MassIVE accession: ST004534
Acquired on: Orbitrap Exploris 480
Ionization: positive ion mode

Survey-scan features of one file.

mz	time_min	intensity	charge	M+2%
553.510	0.99	4.3e6	1	-
587.466	0.99	3.5e6	-	-
559.436	0.99	1.1e6	1	-
594.325	0.99	4.7e5	-	-
583.470	0.99	2.8e5	-	-
594.601	0.99	2.2e5	-	-
599.503	1.00	1.2e7	-	-
550.491	1.00	1.0e7	-	-
591.495	1.00	9.1e6	-	-
559.517	1.00	3.0e6	-	-
565.519	1.00	3.0e6	1	-
589.480	1.00	2.8e6	1	-
591.533	1.00	2.3e6	-	-
585.451	1.00	1.5e6	1	-
588.551	1.00	1.1e6	-	-
581.541	1.00	1.0e6	-	-
570.459	1.00	7.8e5	-	-
567.440	1.00	5.1e5	1	-
588.505	1.00	4.7e5	-	-
552.374	1.00	2.3e5	-	-
577.518	1.01	9.5e7	1	-
565.566	1.01	1.9e6	-	-
593.502	1.01	7.5e5	-	-
562.490	1.01	6.4e5	-	-
586.433	1.01	5.6e5	-	-
593.546	1.01	4.0e5	-	-
641.511	1.05	9.3e5	1	-
627.349	1.05	5.9e5	1	-
638.571	1.05	4.3e5	1	-
634.451	1.05	3.7e5	-	-
619.465	1.05	3.6e5	1	-
634.643	1.05	2.9e5	-	-
635.461	1.05	2.7e5	-	-
648.493	1.05	2.3e5	-	-
649.518	1.06	2.8e5	-	-
602.586	1.06	2.2e5	-	-
630.511	1.06	1.7e5	-	-
634.510	1.07	9.4e5	-	-
636.599	1.07	1.9e5	-	-
600.473	1.07	1.7e5	-	-
643.457	1.07	1.4e5	-	-
614.519	1.07	1.4e5	-	-
630.618	1.09	9.0e5	-	-
608.567	1.09	8.6e5	-	-
642.566	1.09	5.6e5	1	-
607.438	1.09	3.8e5	-	-
649.478	1.09	3.5e5	-	-
615.887	1.09	2.2e5	-	-
646.613	1.09	1.8e5	-	-
648.876	1.09	1.8e5	-	-
634.612	1.09	1.6e5	-	-
640.551	1.09	1.6e5	-	-
619.563	1.10	3.4e5	-	-
605.602	1.10	3.3e5	-	-
603.598	1.10	2.8e5	-	-
617.886	1.10	2.6e5	-	-
627.494	1.10	1.7e5	-	-
623.618	1.10	1.6e5	-	-
637.632	1.10	1.4e5	-	-
625.446	1.11	7.8e5	-	-
632.566	1.11	5.1e5	-	-
606.326	1.11	3.5e5	-	-
647.490	1.11	2.0e5	-	-
635.855	1.11	1.9e5	-	-
621.578	1.11	1.9e5	-	-
631.113	1.11	1.5e5	-	-
639.349	1.11	9.1e4	-	-
613.558	1.12	3.6e6	-	-
628.552	1.12	3.0e6	-	-
610.453	1.12	2.2e6	-	-
632.633	1.12	1.8e6	-	-
640.585	1.12	1.2e6	1	-
643.527	1.12	1.1e6	-	-
618.617	1.12	9.5e5	-	-
634.486	1.12	8.7e5	1	-
642.620	1.12	2.4e5	-	-
619.916	1.12	2.2e5	-	-
624.556	1.12	1.9e5	-	-
605.867	1.12	1.6e5	-	-
600.606	1.12	1.5e5	-	-
606.553	1.13	8.4e6	-	-
614.485	1.13	3.9e6	-	-
645.540	1.13	2.5e6	1	-
623.502	1.13	2.4e6	-	-
610.540	1.13	1.7e6	-	-
604.600	1.13	8.6e5	-	-
630.553	1.13	8.3e5	-	-
631.526	1.13	5.6e5	1	-
636.629	1.13	2.7e5	-	-
608.294	1.13	1.9e5	-	-
624.628	1.13	1.9e5	-	-
621.486	1.14	1.2e6	-	-
648.579	1.14	9.6e5	-	-
616.580	1.14	6.0e5	1	-
640.500	1.14	4.5e5	-	-
612.182	1.14	3.9e5	-	-
602.450	1.14	3.8e5	-	-
626.449	1.14	3.5e5	-	-
614.840	1.14	1.7e5	-	-
636.466	1.14	1.6e5	-	-
644.631	1.14	1.6e5	-	-
600.506	1.16	2.0e7	-	-
609.450	1.16	5.2e6	-	-
629.477	1.16	2.1e6	-	-
631.494	1.16	1.9e6	-	-
614.567	1.16	1.4e6	-	-
627.462	1.16	1.0e6	-	-
626.572	1.16	3.6e5	-	-
610.401	1.16	3.1e5	-	-
636.556	1.16	2.7e5	-	-
620.598	1.16	1.8e5	-	-
622.454	1.16	1.8e5	-	-
646.648	1.16	1.6e5	-	-
613.586	1.16	9.4e4	-	-
603.534	1.17	4.0e7	1	-
601.518	1.17	3.2e7	1	-
615.496	1.17	7.7e6	1	-
619.524	1.17	4.5e6	1	9
611.466	1.17	4.5e6	-	-
625.517	1.17	3.0e6	1	-
629.551	1.17	2.4e6	-	-
624.505	1.17	1.2e6	-	-
631.562	1.17	1.1e6	-	-
608.470	1.17	7.4e5	-	-
613.516	1.17	3.9e5	-	-
606.515	1.17	2.3e5	-	-
638.652	1.17	2.3e5	-	-
639.531	1.17	2.2e5	-	-
616.534	1.17	2.1e5	-	-
620.566	1.17	1.8e5	-	-
622.840	1.17	1.6e5	-	-
627.534	1.18	2.5e6	-	-
639.496	1.18	9.5e5	-	-
619.881	1.18	9.3e5	-	-
641.441	1.18	2.5e5	-	-
642.873	1.18	1.4e5	-	-
685.203	1.22	1.7e5	-	-
656.497	1.22	1.3e5	-	-
664.573	1.23	1.4e5	-	-
658.613	1.24	2.2e5	-	-
669.505	1.24	9.0e4	-	-
689.640	1.25	1.1e5	-	-
695.462	1.25	9.8e4	3	-
681.738	1.25	9.0e4	-	-
659.522	1.26	1.3e6	-	-
657.507	1.26	7.0e5	-	-
669.556	1.26	3.6e5	-	-
698.511	1.26	2.9e5	-	-
663.542	1.26	2.7e5	-	-
695.569	1.26	2.1e5	-	-
698.605	1.26	1.7e5	-	-
699.407	1.26	1.5e5	-	-
661.331	1.26	1.4e5	-	-
650.587	1.26	1.2e5	-	-
671.490	1.26	1.1e5	-	-
671.411	1.26	1.0e5	-	-
685.434	1.28	1.6e7	1	12
685.552	1.28	6.0e6	-	-
666.487	1.28	2.7e6	1	-
666.617	1.28	2.3e6	-	-
684.612	1.28	1.2e6	-	-
681.480	1.28	8.8e5	1	-
694.513	1.28	4.4e5	-	-
672.625	1.28	4.2e5	1	-
674.588	1.28	3.3e5	-	-
670.602	1.28	3.2e5	-	-
673.537	1.28	3.2e5	-	-
654.612	1.28	1.6e5	-	-
681.543	1.28	1.1e5	-	-
684.202	1.29	3.6e5	-	-
651.533	1.29	3.3e5	-	-
680.582	1.29	2.2e5	1	-
655.462	1.30	3.6e5	-	-
678.541	1.30	2.8e5	-	-
658.830	1.30	2.1e5	-	-
682.455	1.30	1.9e5	-	-
691.658	1.30	1.2e5	-	-
675.084	1.30	1.0e5	-	-
668.625	1.31	3.7e5	-	-
677.643	1.31	1.6e5	-	-
651.451	1.31	1.5e5	-	-
650.873	1.31	1.4e5	-	-
650.835	1.31	1.3e5	-	-
661.537	1.32	3.3e6	1	13
656.582	1.32	2.2e6	1	10
682.597	1.32	1.3e6	-	-
654.566	1.32	7.6e5	1	-
652.598	1.32	3.7e5	-	-
688.446	1.32	3.6e5	-	-
677.555	1.32	3.2e5	-	-
691.542	1.32	3.1e5	-	-
678.509	1.32	2.8e5	1	-
683.269	1.32	1.7e5	-	-
669.445	1.32	1.7e5	-	-
672.535	1.32	1.2e5	-	-
676.599	1.32	1.0e5	-	-
655.524	1.32	1.0e5	-	-
663.453	1.33	6.1e7	1	12
671.573	1.33	8.3e6	-	-
687.569	1.33	7.6e6	-	-
684.500	1.33	6.7e5	-	-
660.526	1.33	6.1e5	-	-
694.564	1.33	6.1e5	-	-
676.523	1.33	5.8e5	-	-
668.493	1.33	4.6e5	-	-
664.530	1.33	3.3e5	-	-
652.468	1.33	3.0e5	-	-
650.482	1.33	1.7e5	-	-
650.520	1.33	1.4e5	-	-
654.478	1.33	1.3e5	-	-
686.556	1.35	2.9e6	-	-
673.582	1.35	1.3e6	-	-
667.620	1.35	1.3e6	-	-
670.560	1.35	2.6e5	-	-
650.645	1.35	2.2e5	-	-
678.476	1.35	1.8e5	-	-
686.201	1.35	1.7e5	-	-
657.543	1.35	1.5e5	-	-
678.615	1.35	1.4e5	-	-
696.614	1.35	1.3e5	-	-
699.478	1.35	1.3e5	-	-
679.417	1.35	1.2e5	-	-
725.556	1.38	1.1e7	-	-
728.518	1.38	9.7e5	1	-
722.477	1.38	6.8e5	-	-
723.554	1.38	3.3e5	-	-
731.656	1.38	2.5e5	-	-
732.552	1.39	2.8e6	-	-
740.675	1.39	8.4e5	1	-
716.591	1.39	6.4e5	-	-
739.662	1.39	5.5e5	-	-
700.525	1.39	3.9e5	-	-
705.584	1.41	1.0e7	-	-
707.579	1.41	1.5e6	-	-
727.515	1.41	8.4e5	-	-
735.605	1.41	8.3e5	-	-
734.096	1.41	7.0e5	-	-
713.647	1.41	5.1e5	-	-
724.491	1.41	3.5e5	-	-
745.075	1.41	3.3e5	-	-
746.240	1.41	2.4e5	-	-
704.414	1.41	2.2e5	-	-
736.575	1.42	8.5e6	-	-
722.595	1.42	4.7e6	-	-
749.587	1.42	1.7e6	-	-
743.615	1.42	1.4e6	-	-
711.538	1.42	1.1e6	-	-
711.631	1.42	5.9e5	-	-
709.512	1.42	5.7e5	-	-
703.655	1.42	4.6e5	-	-
719.538	1.42	4.0e5	-	-
703.637	1.42	3.7e5	-	-
749.544	1.43	9.7e5	-	-
741.600	1.43	9.4e5	-	-
730.536	1.43	3.6e5	-	-
713.450	1.43	3.6e5	-	-
742.485	1.43	3.5e5	-	-
747.573	1.43	2.5e5	-	-
709.771	1.43	2.2e5	-	-
723.488	1.44	8.0e5	-	-
738.577	1.44	4.2e5	-	-
737.448	1.44	3.0e5	-	-
703.472	1.44	1.9e5	-	-
715.584	1.45	1.8e6	-	-
716.554	1.45	1.2e6	-	-
749.623	1.45	1.2e6	-	-
742.450	1.45	1.2e6	1	-
743.484	1.45	5.3e5	1	-
708.579	1.45	3.6e5	-	-
712.525	1.45	3.4e5	-	-
745.500	1.47	1.1e6	1	-
739.584	1.47	9.6e5	-	-
740.554	1.48	2.8e6	1	-
721.477	1.48	1.8e6	-	-
745.626	1.48	1.4e6	-	-
713.565	1.48	9.0e5	1	-
723.785	1.48	3.9e5	-	-
727.779	1.48	2.6e5	-	-
704.578	1.49	3.1e7	-	-
701.408	1.49	4.7e6	1	-
748.619	1.49	3.6e6	-	-
706.577	1.49	3.6e6	-	-
749.507	1.49	2.8e6	-	-
712.644	1.49	1.0e6	-	-
701.526	1.49	9.6e5	-	-
730.571	1.49	7.0e5	-	-
742.536	1.49	5.7e5	-	-
729.596	1.49	5.5e5	-	-
748.291	1.49	5.4e5	-	-
738.540	1.49	4.5e5	-	-
709.548	1.49	3.0e5	-	-
720.589	1.50	4.1e7	1	-
731.605	1.50	1.4e7	-	-
746.603	1.50	1.2e7	-	-
727.565	1.50	1.4e6	-	-
738.658	1.50	1.1e6	-	-
723.598	1.50	9.1e5	-	-
709.616	1.50	3.9e5	-	-
748.113	1.50	2.5e5	-	-
734.483	1.51	4.4e5	-	-
744.071	1.51	4.4e5	-	-
705.482	1.51	2.8e5	-	-
770.602	1.55	3.9e6	-	-
793.497	1.55	2.4e6	-	-
797.737	1.55	2.0e6	-	-
751.586	1.55	8.3e5	-	-
773.523	1.56	2.5e6	1	-
750.509	1.56	1.8e6	-	-
762.692	1.56	1.3e6	-	-
783.642	1.56	1.1e6	-	-
780.706	1.56	1.1e6	-	-
776.323	1.57	5.5e6	-	-
791.693	1.57	2.4e6	-	-
797.625	1.57	2.2e6	-	-
767.694	1.57	1.3e6	-	-
754.593	1.57	1.2e6	-	-
761.643	1.57	1.2e6	-	-
757.626	1.57	8.9e5	-	-
792.347	1.57	7.1e5	-	-
790.630	1.58	1.5e7	-	-
766.571	1.58	3.1e6	-	-
774.662	1.58	2.4e6	-	-
769.498	1.58	1.2e6	-	-
778.616	1.58	9.9e5	-	-
750.627	1.58	7.1e5	-	-
794.722	1.60	5.6e6	-	-
785.652	1.60	3.4e6	-	-
793.709	1.60	1.7e6	-	-
798.305	1.60	7.2e5	-	-
757.593	1.60	7.0e5	-	-
760.301	1.60	6.7e5	-	-
788.610	1.61	3.3e7	-	-
764.607	1.61	3.0e7	1	4
783.570	1.61	4.6e6	-	-
796.653	1.61	3.2e6	-	-
771.647	1.61	2.9e6	1	-
797.527	1.61	1.1e6	1	-
771.565	1.61	8.9e5	-	-
775.601	1.61	7.4e5	-	-
784.582	1.62	5.7e7	1	-
799.677	1.62	4.5e6	-	-
777.620	1.62	3.6e6	-	-
799.544	1.62	1.2e6	-	-
786.697	1.62	7.8e5	-	-
796.298	1.63	1.1e7	1	-
768.705	1.63	2.4e6	1	-
771.605	1.63	2.4e6	-	-
793.633	1.63	2.0e6	-	-
773.588	1.63	1.9e6	-	-
798.595	1.63	1.0e6	1	-
794.598	1.63	1.0e6	-	-
778.535	1.63	9.2e5	-	-
795.511	1.63	7.9e5	-	-
776.656	1.63	7.4e5	-	-
767.483	1.63	7.1e5	-	-
790.564	1.63	6.2e5	-	-
759.572	1.64	3.0e7	-	-
787.667	1.64	1.0e7	-	-
773.660	1.64	4.4e6	-	-
764.571	1.64	3.9e6	1	-
769.592	1.64	2.7e6	-	-
792.636	1.64	1.8e6	-	-
775.667	1.64	9.7e5	-	-
787.603	1.66	7.4e7	-	-
792.705	1.66	3.0e6	-	-
769.631	1.66	1.5e6	-	-
764.677	1.66	1.1e6	-	-
782.720	1.66	8.8e5	1	-
777.326	1.66	8.0e5	-	-
780.550	1.67	1.2e7	1	-
789.616	1.67	1.1e7	-	-
766.690	1.67	2.6e6	-	-
779.618	1.67	1.7e6	1	-
794.634	1.67	1.5e6	-	-
776.431	1.67	8.8e5	-	-
768.625	1.67	6.1e5	-	-
791.633	1.68	6.8e6	-	-
772.580	1.68	3.3e6	-	-
770.565	1.68	1.6e6	-	-
774.597	1.68	1.4e6	-	-
772.616	1.68	1.3e6	-	-
754.535	1.68	9.4e5	-	-
751.518	1.68	8.7e5	-	-
822.672	1.72	5.9e6	-	-
813.618	1.72	2.9e6	-	-
841.666	1.72	2.5e6	-	-
803.700	1.72	2.0e6	-	-
810.749	1.72	1.9e6	-	-
807.572	1.72	1.9e6	-	-
846.279	1.72	1.3e6	-	-
818.595	1.72	1.0e6	-	-
830.568	1.72	4.2e5	-	-
843.683	1.73	3.8e6	-	-
838.651	1.73	1.3e6	-	-
846.625	1.73	1.2e6	-	-
839.611	1.73	6.8e5	-	-
805.555	1.73	6.5e5	-	-
809.739	1.74	1.5e6	-	-
817.667	1.74	9.8e5	-	-
807.726	1.74	7.3e5	-	-
